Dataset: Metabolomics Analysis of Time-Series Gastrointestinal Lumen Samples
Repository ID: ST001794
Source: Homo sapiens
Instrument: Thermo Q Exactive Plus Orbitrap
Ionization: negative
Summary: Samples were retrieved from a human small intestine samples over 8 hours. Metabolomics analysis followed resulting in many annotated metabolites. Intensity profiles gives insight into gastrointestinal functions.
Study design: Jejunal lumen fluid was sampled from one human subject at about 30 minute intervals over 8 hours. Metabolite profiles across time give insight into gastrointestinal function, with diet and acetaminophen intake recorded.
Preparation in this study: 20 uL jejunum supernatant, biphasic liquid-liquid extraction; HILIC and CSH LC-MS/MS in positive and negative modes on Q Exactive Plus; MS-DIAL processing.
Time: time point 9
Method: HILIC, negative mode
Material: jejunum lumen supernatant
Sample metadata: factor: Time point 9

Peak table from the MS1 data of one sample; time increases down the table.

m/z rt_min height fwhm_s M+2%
229.143 1.24 1.3e5 2 -
274.986 1.24 1.2e5 2 -
167.070 1.24 1.0e5 3 -
196.024 1.24 7.6e4 2 -
357.027 1.24 7.4e4 2 -
185.044 1.24 4.6e5 3 -
242.996 1.24 1.0e5 2 -
199.096 1.24 8.5e4 3 -
143.070 1.24 7.5e4 4 -
132.866 1.25 3.5e5 6 -
242.012 1.25 2.7e5 2 -
367.011 1.25 1.9e5 3 -
201.148 1.25 1.1e5 3 -
415.069 1.25 8.4e4 2 -
61.987 1.25 4.1e5 4 -
198.112 1.25 3.3e5 2 -
285.006 1.25 2.9e5 3 -
221.081 1.25 2.0e5 2 -
234.089 1.25 1.8e5 2 -
355.048 1.25 1.3e5 2 -
223.060 1.25 1.2e5 3 -
92.926 1.25 1.0e5 7 -
345.027 1.25 8.9e4 3 -
176.985 1.25 7.7e4 2 -
112.984 1.26 4.1e5 2 -
261.006 1.26 3.2e5 2 -
124.998 1.26 2.6e5 2 -
366.100 1.26 1.4e5 2 -
108.044 1.26 8.4e4 2 -
195.809 1.26 7.8e4 8 -
303.017 1.27 1.1e5 3 -
136.861 1.27 1.1e5 8 -
381.084 1.27 1.1e5 2 -
153.867 1.27 1.0e5 9 -
134.863 1.28 2.7e5 8 -
273.006 1.28 1.3e5 3 -
262.986 1.28 1.0e5 2 -
329.032 1.28 8.5e4 3 -
169.832 1.28 3.9e5 8 -
167.835 1.28 3.6e5 8 -
